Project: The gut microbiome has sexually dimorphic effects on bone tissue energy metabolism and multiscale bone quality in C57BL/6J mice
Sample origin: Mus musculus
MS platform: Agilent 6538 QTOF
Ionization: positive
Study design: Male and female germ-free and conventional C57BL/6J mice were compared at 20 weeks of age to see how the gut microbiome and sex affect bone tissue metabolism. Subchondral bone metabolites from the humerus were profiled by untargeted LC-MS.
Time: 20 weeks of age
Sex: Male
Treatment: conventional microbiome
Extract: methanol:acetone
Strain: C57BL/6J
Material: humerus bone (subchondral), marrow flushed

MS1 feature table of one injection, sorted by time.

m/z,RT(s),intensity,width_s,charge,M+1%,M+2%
137.106,959,2.7e3,44,-,-,-
256.902,959,1.2e3,29,-,-,-
126.965,960,1.3e3,15,-,-,-
198.909,962,2.0e3,176,-,-,-
116.992,962,1.5e3,33,-,-,-
126.062,962,1.3e3,15,-,-,-
130.155,962,1.2e3,29,-,-,-
162.912,962,7.8e2,11,-,-,-
288.918,963,1.6e3,41,-,-,-
276.886,963,1.0e3,20,-,-,-
425.210,963,8.2e2,11,-,-,-
240.953,965,1.6e3,29,-,-,-
381.291,965,1.0e3,15,-,-,-
139.104,965,9.2e2,10,-,-,-
193.991,966,1.7e3,44,-,-,-
297.164,967,1.3e3,25,-,-,-
102.937,970,1.3e3,38,-,-,-
126.124,971,2.3e3,86,-,-,-
239.234,971,1.5e3,14,-,-,-
120.968,973,2.3e3,11,-,-,-
1559.907,975,9.7e2,42,-,-,-
105.940,977,1.8e3,44,-,-,-
240.958,977,1.6e3,14,-,-,-
158.959,977,1.5e3,35,-,-,-
126.961,978,1.8e3,19,-,-,-
305.154,978,1.6e3,63,-,-,-
134.093,978,1.0e3,8,-,-,-
110.970,978,9.3e2,8,-,-,-
342.231,978,8.4e2,22,-,-,-
143.995,980,1.7e3,27,-,-,-
205.905,981,1.8e3,27,-,-,-
425.210,981,1.0e3,14,-,-,-
138.097,982,5.9e3,45,-,-,-
114.955,982,2.1e3,31,-,-,-
132.899,984,1.4e3,38,-,-,-
134.940,984,1.3e3,15,-,-,-
102.088,984,1.1e3,22,-,-,-
128.948,984,9.8e2,11,-,-,-
239.234,984,8.8e2,15,-,-,-
124.152,984,8.0e2,12,-,-,-
217.097,985,4.2e3,11,-,-,-
121.086,985,1.1e3,10,-,-,-
285.276,986,2.2e3,37,-,-,-
195.909,986,1.0e3,10,-,-,-
126.957,988,1.5e3,14,-,-,-
114.914,988,1.4e3,53,-,-,-
245.095,988,1.4e3,46,-,-,-
109.073,988,1.3e3,15,-,-,-
110.974,988,1.1e3,5,-,-,-
267.261,988,1.1e3,14,-,-,-
126.062,988,8.4e2,10,-,-,-
148.105,989,1.5e3,14,-,-,-
231.249,989,9.4e2,7,-,-,-
295.188,989,8.9e2,10,-,-,-
162.916,992,1.6e3,42,-,-,-
138.961,992,1.2e3,25,-,-,-
158.972,993,1.5e3,46,-,-,-
214.136,993,1.3e3,20,-,-,-
152.115,993,1.1e3,16,-,-,-
137.102,995,2.3e3,19,-,-,-
111.943,995,1.2e3,11,-,-,-
130.978,995,1.2e3,15,-,-,-
297.164,995,1.0e3,25,-,-,-
114.955,996,1.4e3,14,-,-,-
267.113,996,1.2e3,15,-,-,-
220.932,997,1.8e3,65,-,-,-
149.042,997,1.8e3,10,-,-,-
143.991,997,1.7e3,38,-,-,-
102.951,997,1.4e3,67,-,-,-
134.093,999,9.2e2,10,-,-,-
164.925,1000,1.5e3,25,-,-,-
142.945,1000,1.3e3,12,-,-,-
132.899,1000,1.3e3,10,-,-,-
148.110,1001,1.0e3,8,-,-,-
148.906,1001,9.4e2,18,-,-,-
142.970,1004,2.4e3,20,-,-,-
137.106,1004,1.8e3,10,-,-,-
212.140,1004,9.0e2,11,-,-,-
124.148,1004,8.2e2,14,-,-,-
126.062,1004,6.8e2,12,-,-,-
217.103,1005,4.2e3,29,-,-,-
294.896,1005,1.9e3,57,-,-,-
143.995,1005,1.7e3,10,-,-,-
120.949,1005,1.6e3,8,-,-,-
126.961,1007,1.7e3,15,-,-,-
133.924,1007,1.5e3,45,-,-,-
133.004,1007,1.2e3,10,-,-,-
215.119,1007,1.1e3,30,-,-,-
100.074,1008,1.6e3,33,-,-,-
231.905,1009,1.3e3,15,-,-,-
288.918,1011,1.3e3,30,-,-,-
140.981,1011,1.2e3,12,-,-,-
114.914,1011,1.0e3,12,-,-,-
295.188,1011,1.0e3,10,-,-,-
102.053,1012,1.6e3,50,-,-,-
102.127,1012,1.3e3,14,-,-,-
277.210,1014,7.8e2,18,-,-,-
111.940,1015,1.3e3,5,-,-,-
152.115,1015,1.2e3,11,-,-,-
289.119,1015,1.0e3,20,-,-,-
134.093,1016,1.7e3,11,-,-,-
105.008,1016,1.3e3,15,-,-,-
111.011,1018,1.3e3,16,-,-,-
110.974,1018,1.1e3,5,-,-,-
217.097,1019,4.3e3,56,-,-,-
120.964,1019,4.2e3,30,-,-,-
220.927,1019,1.7e3,11,-,-,-
276.886,1019,1.2e3,42,-,-,-
244.915,1020,4.1e3,168,-,-,-
124.963,1020,3.5e3,37,-,-,-
168.951,1020,2.0e3,34,-,-,-
116.992,1022,1.8e3,20,-,-,-
168.933,1023,4.0e3,188,-,-,-
120.968,1024,3.6e3,12,-,-,-
124.012,1026,2.5e3,23,-,-,-
297.164,1026,1.2e3,22,-,-,-
201.883,1027,1.4e3,14,-,-,-
301.134,1029,2.0e3,60,-,-,-
158.946,1029,1.1e3,10,-,-,-
217.103,1030,3.5e3,20,-,-,-
353.263,1030,2.8e3,93,-,-,-
114.951,1030,2.5e3,53,-,-,-
168.946,1030,1.7e3,11,-,-,-
137.106,1031,1.9e3,27,-,-,-
214.915,1033,3.3e3,42,-,-,-
342.231,1033,1.2e3,11,-,-,-
102.951,1034,1.8e3,72,-,-,-
231.905,1034,1.7e3,27,-,-,-
110.970,1034,1.2e3,10,-,-,-
285.276,1035,2.7e3,5,-,-,-
175.915,1035,1.8e3,16,-,-,-
132.063,1035,1.6e3,110,-,-,-
239.234,1035,1.3e3,18,-,-,-
162.912,1035,1.2e3,15,-,-,-
114.088,1035,1.2e3,15,-,-,-
425.210,1035,1.1e3,23,-,-,-
114.914,1037,1.7e3,19,-,-,-
130.982,1037,1.6e3,16,-,-,-
193.972,1037,1.2e3,27,-,-,-
142.949,1037,1.0e3,11,-,-,-
118.907,1038,2.0e3,8,-,-,-
381.291,1038,1.5e3,108,-,-,-
113.935,1038,1.4e3,23,-,-,-
226.906,1039,1.5e3,12,-,-,-
220.932,1039,1.3e3,8,-,-,-
420.832,1039,1.2e3,12,-,-,-
289.119,1039,1.1e3,11,-,-,-
137.962,1041,2.9e3,23,-,-,-
99.998,1041,2.1e3,272,-,-,-
198.909,1041,1.7e3,99,-,-,-
193.991,1044,1.6e3,31,-,-,-
138.961,1044,1.2e3,19,-,-,-
168.946,1045,1.8e3,11,-,-,-
126.997,1045,1.5e3,18,-,-,-
150.929,1045,1.1e3,10,-,-,-
111.965,1048,1.1e3,10,-,-,-
285.271,1049,3.3e3,22,-,-,-
168.951,1049,2.2e3,31,-,-,-
100.074,1049,9.6e2,16,-,-,-
259.108,1052,1.1e3,11,-,-,-
269.129,1052,1.0e3,11,-,-,-
111.940,1053,2.1e3,14,-,-,-
138.097,1054,4.2e3,42,-,-,-
109.099,1054,1.3e3,22,-,-,-
305.239,1054,9.0e2,15,-,-,-
193.991,1056,1.6e3,23,-,-,-
114.914,1057,1.5e3,18,-,-,-
143.995,1057,1.5e3,29,-,-,-
130.155,1059,1.5e3,10,-,-,-
132.936,1059,1.2e3,11,-,-,-
132.071,1059,1.2e3,11,-,-,-
123.027,1059,8.2e2,5,-,-,-
158.976,1060,2.2e3,10,-,-,-
126.062,1060,1.3e3,15,-,-,-
134.988,1060,1.2e3,14,-,-,-
240.953,1061,2.3e3,80,-,-,-
195.909,1061,2.2e3,80,-,-,-
137.106,1061,1.6e3,22,-,-,-
111.943,1061,1.4e3,8,-,-,-
425.210,1063,1.5e3,23,-,-,-
106.062,1063,1.4e3,207,-,-,-
150.929,1063,1.1e3,8,-,-,-
112.987,1063,1.0e3,18,-,-,-
120.949,1064,1.7e3,46,-,-,-
231.900,1064,1.5e3,8,-,-,-
111.940,1065,1.9e3,11,-,-,-
162.916,1065,1.2e3,19,-,-,-
214.910,1068,3.1e3,18,-,-,-
226.901,1068,2.1e3,128,-,-,-
220.932,1068,1.6e3,30,-,-,-
239.234,1068,1.3e3,18,-,-,-
137.102,1068,1.2e3,14,-,-,-
149.935,1069,1.6e3,14,-,-,-
111.965,1069,1.4e3,12,-,-,-
132.099,1071,1.5e3,18,-,-,-
141.957,1072,4.4e3,10,-,-,-
111.011,1072,1.9e3,30,-,-,-
143.991,1072,1.5e3,22,-,-,-
138.961,1072,1.4e3,25,-,-,-
193.972,1072,1.2e3,11,-,-,-
112.987,1074,1.7e3,12,-,-,-
113.935,1074,1.4e3,11,-,-,-
137.962,1075,3.4e3,57,-,-,-
120.949,1076,1.3e3,11,-,-,-
218.910,1076,1.2e3,10,-,-,-
149.901,1076,1.1e3,12,-,-,-
110.067,1078,2.4e3,127,-,-,-
226.906,1079,1.6e3,20,-,-,-
191.938,1079,1.0e3,14,-,-,-
285.271,1080,2.1e3,12,-,-,-
121.964,1080,1.1e3,16,-,-,-
126.961,1082,1.8e3,5,-,-,-
110.970,1082,1.1e3,12,-,-,-
137.106,1084,1.5e3,14,-,-,-
150.912,1084,1.5e3,16,-,-,-
106.062,1084,1.3e3,41,-,-,-
134.988,1086,1.4e3,31,-,-,-
149.021,1086,1.2e3,11,-,-,-
108.077,1086,1.1e3,14,-,-,-
178.024,1087,1.8e3,41,-,-,-
133.004,1088,1.5e3,19,-,-,-
260.886,1088,9.1e2,10,-,-,-
425.210,1090,1.5e3,27,-,-,-
109.099,1090,1.2e3,15,-,-,-
243.936,1090,1.2e3,10,-,-,-
295.188,1090,1.2e3,29,-,-,-
120.964,1091,6.2e3,30,-,-,-
226.901,1091,1.7e3,19,-,-,-
112.046,1091,1.1e3,15,-,-,-
143.995,1094,1.5e3,14,-,-,-
231.900,1094,1.2e3,27,-,-,-
240.953,1095,2.8e3,25,-,-,-
166.936,1097,3.2e3,187,-,-,-
1559.909,1097,1.5e3,293,-,-,-
126.997,1098,1.5e3,63,-,-,-
138.961,1098,1.4e3,5,-,-,-
149.935,1099,1.2e3,27,-,-,-
231.905,1101,1.5e3,12,-,-,-
120.964,1102,6.4e3,15,-,-,-
126.961,1102,2.0e3,25,-,-,-
105.008,1102,1.9e3,60,-,-,-
142.945,1102,1.5e3,12,-,-,-
149.901,1102,1.4e3,44,-,-,-
218.915,1102,1.0e3,10,-,-,-
120.903,1103,1.5e3,29,-,-,-
381.291,1103,1.5e3,33,-,-,-
217.103,1105,3.9e3,33,-,-,-
285.271,1105,2.3e3,22,-,-,-
208.906,1105,1.9e3,15,-,-,-
305.239,1105,1.6e3,20,-,-,-
133.004,1105,1.5e3,10,-,-,-
226.906,1105,1.3e3,11,-,-,-
147.028,1106,3.3e3,34,-,-,-
146.077,1106,1.6e3,27,-,-,-
105.940,1106,1.5e3,22,-,-,-
243.936,1106,1.5e3,10,-,-,-
142.954,1106,1.2e3,19,-,-,-
138.101,1108,2.9e3,19,-,-,-
133.008,1108,1.4e3,29,-,-,-
159.965,1108,1.1e3,11,-,-,-
158.959,1109,2.1e3,16,-,-,-
134.891,1109,1.9e3,38,-,-,-
110.970,1109,1.9e3,23,-,-,-
270.912,1109,1.6e3,138,-,-,-
132.099,1110,1.5e3,22,-,-,-
158.946,1112,2.6e3,74,-,-,-
102.951,1112,2.3e3,42,-,-,-
425.210,1112,1.2e3,12,-,-,-
130.982,1113,2.1e3,41,-,-,-
120.949,1113,1.9e3,19,-,-,-
342.231,1113,1.3e3,15,-,-,-
143.995,1113,1.2e3,19,-,-,-
248.893,1113,1.2e3,14,-,-,-
192.937,1114,4.8e3,153,-,-,-
126.965,1114,2.2e3,15,-,-,-
160.960,1114,1.2e3,15,-,-,-
230.884,1116,5.8e3,125,-,-,-
111.011,1118,1.6e3,18,-,-,-
126.062,1118,1.3e3,35,-,-,-
162.903,1120,1.2e3,16,-,-,-
208.906,1121,2.1e3,15,-,-,-
118.907,1123,3.7e3,82,-,-,-
133.924,1123,3.3e3,168,-,-,-
172.856,1123,2.5e3,10,-,-,-
110.056,1123,1.4e3,16,-,-,-
153.000,1123,1.2e3,15,-,-,-
231.900,1123,1.1e3,7,-,-,-
100.939,1125,5.3e3,25,-,-,-
217.097,1125,3.9e3,30,-,-,-
149.935,1125,1.7e3,11,-,-,-
168.951,1127,3.0e3,199,-,-,-
111.943,1127,2.5e3,33,-,-,-
136.996,1128,6.9e3,249,-,-,-
123.007,1128,2.7e3,208,-,-,-
301.134,1128,2.0e3,67,-,-,-
152.901,1128,2.0e3,101,-,-,-
150.912,1128,2.0e3,177,-,-,-
149.042,1128,1.6e3,25,-,-,-
246.857,1129,3.1e3,37,-,-,-
134.891,1129,2.2e3,12,-,-,-
175.915,1129,2.0e3,127,-,-,-
172.861,1129,1.8e3,14,-,-,-
243.936,1129,1.3e3,5,-,-,-
122.946,1131,6.2e3,247,-,-,-
204.884,1131,2.0e3,49,-,-,-
126.965,1131,1.7e3,12,-,-,-
270.912,1131,1.5e3,33,-,-,-
138.994,1132,3.2e3,112,-,-,-
158.972,1132,3.1e3,158,-,-,-
110.956,1132,2.5e3,25,-,-,-
178.024,1132,2.1e3,154,-,-,-
226.901,1132,1.8e3,27,-,-,-
110.970,1132,1.4e3,14,-,-,-
140.956,1133,9.2e3,289,-,-,-
217.103,1133,3.5e3,11,-,-,-
161.977,1135,2.0e3,42,-,-,-
193.928,1135,1.9e3,7,-,-,-
113.935,1135,1.8e3,16,-,-,-
160.960,1135,1.2e3,18,-,-,-
107.947,1136,9.2e3,143,-,-,-
138.097,1136,2.3e3,38,-,-,-
100.074,1136,1.5e3,31,-,-,-
120.964,1138,8.8e3,140,-,-,-
137.962,1138,3.5e3,14,-,-,-
1243.957,1138,2.4e3,226,-,-,-
150.929,1138,2.3e3,68,-,-,-
134.887,1138,2.3e3,10,-,-,-
120.949,1138,1.7e3,18,-,-,-
142.958,1138,1.5e3,18,-,-,-
178.903,1138,1.2e3,16,-,-,-
320.893,1138,1.2e3,18,-,-,-
110.941,1140,6.0e3,127,-,-,-
217.857,1140,1.4e3,10,-,-,-
301.140,1140,1.4e3,11,-,-,-
106.062,1140,1.2e3,16,-,-,-
116.973,1143,5.1e3,98,-,-,-
118.907,1143,3.8e3,83,-,-,-
109.987,1143,3.1e3,211,-,-,-
159.965,1143,1.2e3,22,-,-,-
110.005,1144,3.3e3,200,-,-,-
266.954,1144,1.8e3,11,-,-,-
156.957,1144,1.6e3,30,-,-,-
113.939,1144,1.6e3,20,-,-,-
133.008,1144,1.5e3,22,-,-,-
1521.952,1144,1.3e3,334,-,-,-
114.914,1144,1.2e3,8,-,-,-
124.963,1146,4.8e3,131,-,-,-
132.063,1146,1.9e3,38,-,-,-
149.901,1146,1.8e3,14,-,-,-
220.927,1146,1.6e3,18,-,-,-
111.011,1146,1.5e3,11,-,-,-
143.995,1146,1.3e3,23,-,-,-
142.970,1147,3.2e3,18,-,-,-
111.940,1147,2.2e3,22,-,-,-
138.961,1147,1.5e3,44,-,-,-
176.986,1147,1.5e3,22,-,-,-
210.901,1147,1.1e3,16,-,-,-
164.992,1150,3.0e3,102,-,-,-
201.883,1150,2.4e3,53,-,-,-
191.938,1150,2.2e3,99,-,-,-
208.906,1150,2.0e3,67,-,-,-
132.899,1151,3.8e3,89,-,-,-
285.276,1151,2.6e3,18,-,-,-
116.992,1151,2.6e3,183,-,-,-
131.927,1153,7.5e3,176,-,-,-
220.932,1153,2.0e3,60,-,-,-
226.901,1153,1.8e3,10,-,-,-
116.947,1153,1.3e3,31,-,-,-
108.957,1154,4.8e3,161,-,-,-
112.987,1154,1.8e3,57,-,-,-
128.948,1155,3.9e3,87,-,-,-
136.110,1155,2.4e3,25,-,-,-
132.099,1155,1.5e3,25,-,-,-
198.909,1155,1.2e3,8,-,-,-
149.935,1157,1.5e3,25,-,-,-
153.000,1157,1.2e3,31,-,-,-
125.960,1158,1.1e3,14,-,-,-
142.974,1159,2.6e3,34,-,-,-
147.087,1159,2.0e3,79,-,-,-
181.981,1161,5.9e3,256,-,-,-
102.937,1161,3.9e3,178,-,-,-
231.900,1161,1.6e3,12,-,-,-
381.291,1161,1.5e3,34,-,-,-
114.985,1161,1.3e3,7,-,-,-
217.103,1162,3.9e3,25,-,-,-
107.006,1162,2.9e3,31,-,-,-
120.078,1162,1.7e3,64,-,-,-
126.062,1162,1.6e3,12,-,-,-
133.004,1162,1.2e3,10,-,-,-
114.955,1163,4.4e3,176,-,-,-
172.856,1163,2.5e3,46,-,-,-
135.001,1163,1.3e3,23,-,-,-
115.975,1165,4.3e3,177,-,-,-
117.931,1165,4.3e3,173,-,-,-
126.965,1165,1.9e3,10,-,-,-
285.276,1165,1.6e3,16,-,-,-
137.962,1166,3.3e3,30,-,-,-
158.976,1166,2.8e3,15,-,-,-
156.957,1166,1.5e3,19,-,-,-
111.011,1166,1.1e3,11,-,-,-
